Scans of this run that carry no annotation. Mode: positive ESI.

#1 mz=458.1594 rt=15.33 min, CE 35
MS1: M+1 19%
151.096 | 3 / 162.027 | 2 / 179.086 | 9 / 308.102 | 100 / 329.041 | 10

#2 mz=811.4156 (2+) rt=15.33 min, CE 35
308.229 | 3 / 456.323 | 2 / 666.201 | 12 / 667.015 | 2 / 671.323 | 2 / 680.201 | 48 / 680.965 | 19 / 722.839 | 11 / 723.625 | 4 / 728.119 | 10 / 736.759 | 100 / 737.486 | 38 / 788.538 | 22 / 789.493 | 3 / 793.340 | 5 / 794.157 | 7 / 801.820 | 3 / 994.576 | 3 / 995.546 | 3 / 1065.513 | 3 / 1066.449 | 6 / 1067.515 | 2 / 1164.475 | 8 / 1165.492 | 20 / 1166.575 | 6 / 1221.656 | 3 / 1222.527 | 10 / 1223.495 | 4

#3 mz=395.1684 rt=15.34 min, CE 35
145.190 | 1 / 162.019 | 13 / 163.061 | 10 / 248.192 | 30 / 249.109 | 48 / 265.119 | 47 / 266.076 | 100 / 319.189 | 4 / 320.175 | 11 / 377.226 | 4

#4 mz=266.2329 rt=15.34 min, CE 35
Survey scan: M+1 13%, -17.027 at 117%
122.895 | 3 / 138.089 | 4 / 158.899 | 2 / 162.143 | 1 / 164.156 | 1 / 165.933 | 7 / 167.086 | 8 / 174.084 | 4 / 175.116 | 3 / 187.239 | 6 / 195.017 | 9 / 196.191 | 1 / 202.071 | 66 / 203.218 | 1 / 215.160 | 16 / 219.278 | 1 / 221.165 | 2 / 222.095 | 45 / 223.072 | 14 / 225.182 | 2 / 230.196 | 4 / 238.035 | 100 / 239.070 | 10 / 248.304 | 20 / 249.192 | 36 / 250.169 | 6 / 254.964 | 2 / 260.809 | 1

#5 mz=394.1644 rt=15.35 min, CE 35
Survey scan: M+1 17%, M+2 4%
162.067 | 13 / 248.048 | 49 / 265.057 | 100 / 319.142 | 10 / 376.181 | 3

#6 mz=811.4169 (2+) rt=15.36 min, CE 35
308.265 | 2 / 439.157 | 3 / 538.254 | 2 / 539.346 | 2 / 666.212 | 13 / 666.939 | 4 / 671.506 | 2 / 680.250 | 49 / 681.104 | 13 / 722.786 | 12 / 723.411 | 3 / 728.190 | 5 / 736.772 | 100 / 737.540 | 38 / 788.489 | 24 / 793.614 | 13 / 794.461 | 2 / 802.048 | 5 / 995.420 | 3 / 1065.590 | 6 / 1066.511 | 7 / 1067.496 | 3 / 1164.455 | 8 / 1165.510 | 18 / 1166.514 | 5 / 1221.562 | 3 / 1222.601 | 9 / 1223.469 | 3

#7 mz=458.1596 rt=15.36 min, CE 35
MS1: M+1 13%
151.158 | 3 / 162.029 | 2 / 179.066 | 7 / 233.225 | 1 / 308.126 | 100 / 328.984 | 9

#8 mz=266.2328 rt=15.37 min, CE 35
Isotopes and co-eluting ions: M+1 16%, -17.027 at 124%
119.152 | 2 / 138.121 | 2 / 148.177 | 1 / 161.210 | 1 / 165.899 | 9 / 167.051 | 4 / 173.888 | 5 / 189.915 | 1 / 195.125 | 2 / 202.009 | 26 / 207.152 | 2 / 208.243 | 1 / 220.172 | 2 / 221.040 | 2 / 222.097 | 15 / 223.168 | 4 / 235.287 | 2 / 238.040 | 53 / 238.996 | 3 / 242.724 | 2 / 248.001 | 4 / 250.242 | 5 / 251.046 | 2 / 257.810 | 100

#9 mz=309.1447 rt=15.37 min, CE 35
129.154 | 14 / 147.107 | 100 / 163.037 | 6 / 244.070 | 1 / 245.070 | 4 / 246.120 | 12 / 263.023 | 8 / 266.995 | 1 / 268.042 | 1 / 280.982 | 4 / 281.988 | 3 / 291.115 | 7

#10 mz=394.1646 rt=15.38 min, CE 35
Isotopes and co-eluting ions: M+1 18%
145.097 | 1 / 162.124 | 13 / 230.092 | 1 / 248.017 | 41 / 265.116 | 100 / 319.269 | 10 / 376.198 | 3

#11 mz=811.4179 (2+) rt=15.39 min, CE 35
308.227 | 3 / 439.094 | 3 / 555.307 | 2 / 666.170 | 12 / 666.965 | 4 / 680.199 | 47 / 680.994 | 13 / 722.789 | 11 / 723.585 | 4 / 728.342 | 7 / 736.749 | 100 / 737.462 | 30 / 788.285 | 20 / 788.951 | 6 / 793.673 | 10 / 802.050 | 4 / 994.424 | 3 / 995.437 | 4 / 1065.437 | 4 / 1066.402 | 6 / 1067.436 | 2 / 1164.604 | 10 / 1165.552 | 19 / 1166.569 | 4 / 1221.482 | 5 / 1222.469 | 7 / 1223.564 | 2 / 1359.753 | 2

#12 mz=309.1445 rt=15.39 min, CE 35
129.100 | 13 / 130.144 | 24 / 147.136 | 100 / 163.058 | 5 / 173.158 | 2 / 244.055 | 2 / 245.063 | 4 / 246.005 | 12 / 263.035 | 8 / 281.051 | 3 / 282.137 | 2 / 291.190 | 7

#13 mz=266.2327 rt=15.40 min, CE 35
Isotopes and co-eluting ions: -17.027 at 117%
134.112 | 2 / 137.943 | 6 / 143.008 | 2 / 161.195 | 3 / 166.153 | 17 / 167.089 | 7 / 168.028 | 2 / 174.182 | 8 / 195.116 | 3 / 198.880 | 3 / 200.066 | 2 / 202.040 | 61 / 203.129 | 3 / 207.100 | 2 / 215.228 | 2 / 219.999 | 6 / 222.175 | 34 / 223.210 | 7 / 225.077 | 2 / 226.835 | 2 / 229.792 | 3 / 235.191 | 3 / 237.950 | 100 / 239.070 | 8 / 243.164 | 1 / 248.163 | 12 / 249.120 | 13 / 250.253 | 67

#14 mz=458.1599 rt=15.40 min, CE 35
151.077 | 4 / 162.192 | 1 / 179.101 | 8 / 191.080 | 1 / 193.030 | 3 / 208.102 | 3 / 209.088 | 1 / 210.219 | 8 / 308.094 | 100 / 329.116 | 8 / 383.122 | 1 / 404.132 | 1 / 422.239 | 1 / 440.165 | 6

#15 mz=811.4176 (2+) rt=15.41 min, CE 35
308.272 | 2 / 421.342 | 1 / 626.413 | 1 / 666.399 | 16 / 679.822 | 10 / 680.474 | 39 / 681.472 | 3 / 714.244 | 2 / 722.967 | 16 / 727.729 | 3 / 728.469 | 3 / 736.965 | 100 / 788.344 | 15 / 789.027 | 5 / 793.619 | 9 / 794.508 | 5 / 802.180 | 4 / 994.673 | 3 / 995.472 | 3 / 1065.594 | 4 / 1066.584 | 7 / 1067.436 | 2 / 1164.446 | 6 / 1165.526 | 16 / 1166.521 | 5 / 1221.525 | 3 / 1222.467 | 8 / 1223.577 | 2

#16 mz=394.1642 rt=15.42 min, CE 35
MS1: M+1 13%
145.148 | 1 / 162.130 | 12 / 230.121 | 3 / 248.021 | 41 / 265.122 | 100 / 319.201 | 10 / 376.194 | 3

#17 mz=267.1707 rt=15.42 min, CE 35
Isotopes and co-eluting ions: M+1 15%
250.160 | 100

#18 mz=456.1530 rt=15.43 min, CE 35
191.148 | 34 / 208.047 | 100 / 212.089 | 1 / 230.976 | 1 / 248.923 | 1 / 250.104 | 3 / 298.158 | 2 / 370.122 | 5 / 402.088 | 15 / 403.142 | 4 / 420.087 | 10 / 421.032 | 2 / 438.157 | 26 / 439.346 | 1

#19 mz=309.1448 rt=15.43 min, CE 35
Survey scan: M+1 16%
117.104 | 1 / 129.147 | 18 / 130.173 | 27 / 147.100 | 100 / 163.045 | 4 / 173.111 | 2 / 179.050 | 1 / 180.159 | 2 / 201.867 | 1 / 203.074 | 2 / 204.142 | 1 / 237.216 | 4 / 244.043 | 2 / 245.160 | 11 / 246.083 | 13 / 255.263 | 3 / 263.060 | 6 / 266.988 | 3 / 268.043 | 3 / 273.123 | 10 / 281.039 | 12 / 282.094 | 6 / 291.084 | 39 / 300.005 | 2

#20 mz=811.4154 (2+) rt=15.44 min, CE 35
308.281 | 2 / 456.190 | 2 / 657.353 | 2 / 666.214 | 13 / 666.919 | 3 / 671.333 | 3 / 680.362 | 60 / 681.431 | 3 / 722.990 | 18 / 727.828 | 3 / 728.621 | 3 / 736.435 | 24 / 737.057 | 100 / 738.082 | 3 / 788.273 | 20 / 788.917 | 7 / 793.676 | 9 / 794.523 | 2 / 802.205 | 4 / 995.430 | 3 / 1065.469 | 4 / 1066.486 | 8 / 1164.552 | 8 / 1165.527 | 19 / 1166.527 | 6 / 1221.566 | 3 / 1222.581 | 6 / 1223.570 | 3

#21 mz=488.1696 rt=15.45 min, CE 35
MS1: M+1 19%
162.093 | 2 / 179.150 | 7 / 181.113 | 5 / 233.095 | 2 / 308.057 | 100 / 359.045 | 1

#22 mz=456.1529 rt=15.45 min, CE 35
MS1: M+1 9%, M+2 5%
191.078 | 30 / 208.163 | 100 / 212.104 | 1 / 231.176 | 1 / 248.945 | 1 / 250.001 | 3 / 317.162 | 1 / 370.136 | 5 / 381.110 | 1 / 402.079 | 12 / 403.144 | 4 / 420.099 | 13 / 421.164 | 1 / 438.094 | 30 / 439.105 | 2

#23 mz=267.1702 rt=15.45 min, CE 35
250.136 | 100

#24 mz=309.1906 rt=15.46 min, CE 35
129.122 | 13 / 147.161 | 100 / 162.188 | 3 / 163.154 | 7 / 175.115 | 2 / 179.094 | 3 / 180.038 | 11 / 202.092 | 8 / 203.095 | 5 / 204.075 | 9 / 207.987 | 2 / 209.209 | 4 / 210.202 | 2 / 237.171 | 3 / 244.053 | 14 / 245.033 | 29 / 246.072 | 29 / 246.979 | 6 / 255.170 | 4 / 263.064 | 9 / 265.942 | 4 / 266.957 | 8 / 268.024 | 10 / 273.054 | 10 / 280.222 | 5 / 281.177 | 29 / 282.153 | 35 / 291.160 | 60

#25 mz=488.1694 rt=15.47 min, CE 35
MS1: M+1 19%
162.060 | 2 / 179.085 | 7 / 181.178 | 5 / 233.140 | 1 / 308.126 | 100 / 358.791 | 2

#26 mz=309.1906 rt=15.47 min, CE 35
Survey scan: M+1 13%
129.146 | 22 / 130.165 | 34 / 163.120 | 13 / 175.084 | 8 / 176.102 | 5 / 177.120 | 6 / 179.038 | 14 / 180.047 | 21 / 202.014 | 18 / 202.978 | 18 / 203.967 | 17 / 209.070 | 11 / 210.265 | 7 / 237.231 | 10 / 244.050 | 26 / 245.043 | 68 / 246.005 | 75 / 247.129 | 9 / 255.181 | 8 / 263.131 | 17 / 265.950 | 6 / 267.068 | 20 / 268.073 | 21 / 273.069 | 21 / 279.946 | 7 / 281.029 | 77 / 282.088 | 83 / 291.087 | 100

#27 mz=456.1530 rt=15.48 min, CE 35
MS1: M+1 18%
191.088 | 31 / 208.070 | 100 / 248.982 | 1 / 250.131 | 3 / 298.149 | 2 / 317.058 | 1 / 370.161 | 4 / 381.208 | 2 / 402.171 | 13 / 403.160 | 5 / 420.088 | 14 / 438.124 | 25 / 439.039 | 4

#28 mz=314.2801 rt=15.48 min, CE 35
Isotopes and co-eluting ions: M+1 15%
112.149 | 2 / 222.274 | 7 / 239.165 | 3 / 240.286 | 17 / 279.303 | 6 / 296.340 | 19 / 297.329 | 100

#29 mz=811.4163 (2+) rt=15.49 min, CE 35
308.235 | 2 / 538.268 | 2 / 611.676 | 2 / 666.171 | 14 / 666.977 | 6 / 680.226 | 50 / 680.989 | 17 / 722.774 | 11 / 723.646 | 7 / 727.711 | 3 / 728.456 | 5 / 736.769 | 100 / 737.486 | 32 / 788.494 | 24 / 789.562 | 2 / 793.245 | 3 / 794.011 | 9 / 802.084 | 4 / 994.545 | 2 / 995.607 | 2 / 1065.424 | 4 / 1066.449 | 7 / 1164.574 | 7 / 1165.507 | 18 / 1166.537 | 5 / 1221.485 | 3 / 1222.567 | 8 / 1223.540 | 3

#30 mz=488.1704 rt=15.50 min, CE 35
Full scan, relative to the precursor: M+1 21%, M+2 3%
162.078 | 2 / 179.087 | 7 / 181.134 | 6 / 233.054 | 2 / 308.102 | 100 / 358.935 | 2

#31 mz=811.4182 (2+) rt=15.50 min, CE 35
308.302 | 3 / 439.097 | 3 / 538.283 | 2 / 555.358 | 2 / 629.093 | 2 / 666.322 | 16 / 680.240 | 56 / 680.968 | 13 / 722.995 | 16 / 728.057 | 6 / 736.763 | 100 / 737.488 | 41 / 788.544 | 24 / 789.472 | 2 / 793.242 | 7 / 794.030 | 12 / 801.880 | 3 / 994.427 | 2 / 995.343 | 4 / 1065.336 | 6 / 1066.484 | 10 / 1067.573 | 2 / 1164.511 | 8 / 1165.554 | 23 / 1166.587 | 6 / 1221.725 | 5 / 1222.674 | 8 / 1223.662 | 2

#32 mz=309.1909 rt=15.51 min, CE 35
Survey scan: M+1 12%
129.000 | 8 / 130.170 | 21 / 147.185 | 60 / 162.995 | 8 / 175.085 | 7 / 176.960 | 6 / 179.060 | 17 / 180.079 | 24 / 202.013 | 14 / 203.053 | 14 / 204.027 | 21 / 209.201 | 11 / 210.174 | 12 / 234.180 | 8 / 237.043 | 5 / 244.003 | 35 / 245.068 | 62 / 246.066 | 65 / 247.033 | 6 / 255.131 | 11 / 263.091 | 8 / 267.068 | 19 / 268.031 | 17 / 273.178 | 17 / 280.286 | 9 / 281.044 | 63 / 281.989 | 100 / 291.137 | 79

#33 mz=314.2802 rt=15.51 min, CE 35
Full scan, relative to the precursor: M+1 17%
208.172 | 2 / 222.185 | 6 / 225.238 | 1 / 226.225 | 8 / 239.248 | 3 / 240.206 | 18 / 243.273 | 2 / 257.218 | 8 / 279.208 | 7 / 296.348 | 20 / 297.303 | 100

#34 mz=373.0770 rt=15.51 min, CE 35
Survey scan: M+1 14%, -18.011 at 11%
152.012 | 39 / 163.198 | 93 / 163.967 | 60 / 175.045 | 44 / 241.267 | 22 / 244.021 | 12 / 251.116 | 11 / 256.062 | 20 / 257.299 | 15 / 275.190 | 34 / 286.306 | 41 / 288.751 | 42 / 297.066 | 11 / 301.106 | 18 / 309.107 | 85 / 310.039 | 17 / 313.921 | 24 / 328.283 | 27 / 336.328 | 93 / 341.066 | 16 / 342.116 | 46 / 348.242 | 22 / 350.662 | 26 / 354.171 | 16 / 355.067 | 79 / 356.086 | 38 / 364.675 | 100 / 365.418 | 46

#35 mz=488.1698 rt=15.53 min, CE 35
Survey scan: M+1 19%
162.000 | 2 / 179.158 | 7 / 181.099 | 5 / 233.096 | 2 / 308.082 | 100 / 358.945 | 2

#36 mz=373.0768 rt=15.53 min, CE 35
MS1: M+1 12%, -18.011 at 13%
130.174 | 9 / 136.124 | 19 / 145.076 | 7 / 163.047 | 61 / 164.059 | 20 / 177.194 | 7 / 178.074 | 7 / 180.941 | 6 / 189.048 | 4 / 221.072 | 7 / 241.227 | 22 / 242.307 | 7 / 255.179 | 11 / 274.825 | 37 / 290.029 | 7 / 309.187 | 9 / 317.233 | 12 / 319.273 | 21 / 327.039 | 24 / 329.126 | 9 / 342.144 | 8 / 350.785 | 24 / 354.963 | 100 / 355.860 | 15 / 356.855 | 15 / 358.981 | 6 / 364.418 | 31 / 365.140 | 23

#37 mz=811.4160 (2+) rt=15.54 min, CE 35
308.284 | 3 / 456.184 | 2 / 666.171 | 12 / 667.036 | 4 / 680.224 | 52 / 680.925 | 14 / 722.738 | 12 / 723.612 | 6 / 728.053 | 6 / 736.756 | 100 / 737.481 | 32 / 788.462 | 24 / 789.424 | 2 / 793.667 | 13 / 794.323 | 2 / 802.052 | 5 / 994.363 | 3 / 995.453 | 3 / 1065.418 | 4 / 1066.577 | 5 / 1067.611 | 3 / 1164.440 | 9 / 1165.474 | 17 / 1166.529 | 7 / 1221.511 | 3 / 1222.584 | 10 / 1223.522 | 4 / 1359.619 | 2

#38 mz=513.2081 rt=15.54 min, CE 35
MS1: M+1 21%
144.972 | 1 / 162.108 | 2 / 177.115 | 40 / 206.145 | 2 / 248.236 | 22 / 261.148 | 1 / 265.202 | 100 / 285.137 | 1 / 303.157 | 1 / 355.219 | 1 / 415.136 | 3 / 427.221 | 5 / 452.085 | 2 / 469.156 | 18 / 495.362 | 3 / 496.289 | 14

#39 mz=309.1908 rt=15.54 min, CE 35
130.097 | 12 / 175.001 | 10 / 176.134 | 10 / 176.969 | 8 / 178.974 | 8 / 180.156 | 14 / 202.008 | 21 / 203.034 | 17 / 204.063 | 27 / 208.246 | 5 / 209.164 | 12 / 210.165 | 9 / 211.062 | 4 / 225.064 | 6 / 237.288 | 5 / 244.061 | 35 / 245.062 | 86 / 246.004 | 66 / 247.050 | 12 / 266.008 | 12 / 267.041 | 25 / 268.052 | 30 / 273.208 | 11 / 280.096 | 13 / 281.068 | 89 / 282.124 | 100 / 291.231 | 23 / 299.833 | 11

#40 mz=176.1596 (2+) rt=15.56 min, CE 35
93.146 | 1 / 121.136 | 2 / 149.083 | 9 / 159.276 | 2 / 167.727 | 100 / 203.226 | 20 / 206.212 | 1

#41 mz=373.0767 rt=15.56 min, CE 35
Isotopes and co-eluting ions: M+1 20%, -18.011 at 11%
118.035 | 7 / 145.164 | 11 / 162.973 | 94 / 164.138 | 20 / 168.096 | 13 / 174.948 | 29 / 176.050 | 23 / 211.012 | 20 / 225.046 | 22 / 225.878 | 9 / 227.220 | 23 / 267.245 | 14 / 275.325 | 29 / 283.233 | 26 / 286.264 | 44 / 288.845 | 8 / 308.322 | 18 / 309.157 | 8 / 310.133 | 16 / 319.301 | 12 / 320.944 | 10 / 327.252 | 26 / 341.260 | 8 / 342.323 | 25 / 345.019 | 18 / 350.729 | 86 / 355.038 | 100 / 365.305 | 32

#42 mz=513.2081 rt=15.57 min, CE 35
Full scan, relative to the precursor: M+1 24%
145.162 | 1 / 162.032 | 2 / 177.055 | 39 / 206.225 | 2 / 231.124 | 1 / 248.141 | 24 / 261.101 | 3 / 265.151 | 100 / 285.197 | 1 / 307.077 | 1 / 355.181 | 2 / 415.304 | 1 / 427.286 | 7 / 452.117 | 2 / 469.179 | 18 / 495.216 | 2 / 496.142 | 15

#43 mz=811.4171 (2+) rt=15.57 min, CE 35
308.211 | 3 / 666.268 | 14 / 666.879 | 3 / 671.728 | 3 / 680.274 | 43 / 681.035 | 14 / 722.873 | 11 / 723.710 | 3 / 728.074 | 5 / 736.443 | 24 / 737.066 | 100 / 737.872 | 8 / 788.512 | 21 / 789.512 | 3 / 793.277 | 3 / 794.095 | 6 / 802.291 | 5 / 994.289 | 3 / 995.516 | 4 / 1065.422 | 4 / 1066.436 | 8 / 1067.483 | 3 / 1164.472 | 8 / 1165.754 | 24 / 1221.505 | 3 / 1222.559 | 9 / 1223.682 | 3 / 1359.901 | 3

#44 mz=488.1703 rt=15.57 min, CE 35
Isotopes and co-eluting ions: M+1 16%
162.106 | 2 / 179.065 | 7 / 181.089 | 5 / 233.112 | 1 / 308.105 | 100 / 358.918 | 3

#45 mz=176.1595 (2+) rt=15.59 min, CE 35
93.133 | 1 / 121.265 | 2 / 149.052 | 8 / 159.288 | 2 / 167.697 | 100 / 203.233 | 21 / 206.229 | 1

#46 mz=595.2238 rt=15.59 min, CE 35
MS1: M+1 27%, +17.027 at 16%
195.159 | 13 / 222.229 | 12 / 283.267 | 15 / 284.305 | 11 / 325.313 | 8 / 345.312 | 9 / 351.196 | 15 / 354.045 | 16 / 365.312 | 10 / 367.894 | 17 / 369.446 | 7 / 383.208 | 100 / 397.224 | 33 / 415.173 | 10 / 422.395 | 23 / 429.290 | 6 / 434.276 | 57 / 478.013 | 7 / 530.307 | 18 / 538.833 | 16 / 540.210 | 7 / 550.873 | 11 / 556.490 | 12 / 559.339 | 7 / 560.653 | 8 / 563.429 | 13 / 577.245 | 48 / 585.752 | 8

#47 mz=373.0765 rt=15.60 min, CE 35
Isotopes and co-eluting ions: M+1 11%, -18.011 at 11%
136.054 | 2 / 147.034 | 4 / 163.091 | 61 / 164.172 | 34 / 175.069 | 8 / 176.895 | 4 / 208.178 | 12 / 211.147 | 22 / 261.181 | 2 / 268.228 | 2 / 273.053 | 4 / 276.813 | 10 / 288.188 | 15 / 299.292 | 5 / 301.108 | 11 / 309.310 | 8 / 315.113 | 4 / 325.792 | 4 / 329.119 | 22 / 337.027 | 3 / 340.068 | 43 / 343.358 | 1 / 355.124 | 100 / 362.347 | 13 / 363.837 | 27

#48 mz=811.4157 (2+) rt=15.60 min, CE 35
308.295 | 2 / 439.089 | 3 / 666.188 | 13 / 666.984 | 5 / 680.230 | 48 / 680.988 | 20 / 714.106 | 2 / 722.871 | 13 / 723.603 | 5 / 727.850 | 3 / 728.613 | 3 / 736.760 | 100 / 737.485 | 32 / 788.519 | 26 / 789.433 | 3 / 793.577 | 8 / 794.414 | 4 / 802.016 | 5 / 995.605 | 3 / 1065.442 | 4 / 1066.506 | 10 / 1164.621 | 9 / 1165.521 | 19 / 1166.617 | 9 / 1221.479 | 4 / 1222.559 | 7 / 1223.616 | 2 / 1359.411 | 2

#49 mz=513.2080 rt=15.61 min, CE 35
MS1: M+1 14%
162.031 | 2 / 177.069 | 36 / 231.146 | 1 / 248.222 | 21 / 265.143 | 100 / 285.163 | 3 / 355.324 | 1 / 415.265 | 1 / 425.024 | 2 / 427.242 | 4 / 452.075 | 1 / 468.168 | 1 / 469.214 | 19 / 482.206 | 2 / 495.180 | 6 / 496.213 | 13

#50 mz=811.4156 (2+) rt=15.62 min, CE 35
308.137 | 3 / 538.288 | 2 / 666.227 | 13 / 666.922 | 4 / 671.496 | 2 / 680.222 | 49 / 680.942 | 12 / 722.348 | 3 / 723.069 | 12 / 727.954 | 7 / 736.351 | 25 / 737.037 | 100 / 788.362 | 22 / 789.150 | 4 / 792.921 | 3 / 793.679 | 8 / 794.475 | 2 / 801.741 | 4 / 994.394 | 2 / 995.453 | 4 / 1065.409 | 6 / 1066.500 | 7 / 1164.495 | 9 / 1165.477 | 17 / 1166.508 | 6 / 1221.538 | 4 / 1222.515 | 6 / 1223.535 | 2

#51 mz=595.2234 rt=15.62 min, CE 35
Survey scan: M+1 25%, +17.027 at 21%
195.175 | 16 / 232.994 | 10 / 270.042 | 8 / 363.312 | 31 / 365.156 | 11 / 367.205 | 28 / 368.380 | 19 / 373.089 | 9 / 376.948 | 10 / 383.377 | 100 / 397.172 | 27 / 404.488 | 11 / 412.924 | 13 / 420.239 | 21 / 422.172 | 15 / 434.321 | 100 / 448.402 | 10 / 458.121 | 8 / 473.167 | 9 / 492.688 | 11 / 534.586 | 14 / 549.283 | 23 / 550.721 | 13 / 559.094 | 9 / 563.269 | 19 / 565.893 | 27 / 577.309 | 51 / 585.560 | 9

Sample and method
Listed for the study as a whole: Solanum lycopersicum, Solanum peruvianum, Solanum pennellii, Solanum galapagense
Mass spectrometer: LTQ-FT (Thermo Fisher Scientific)
Sample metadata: cultivar: LA1408; tissue: fruit; organism: Solanum galapagense
Title: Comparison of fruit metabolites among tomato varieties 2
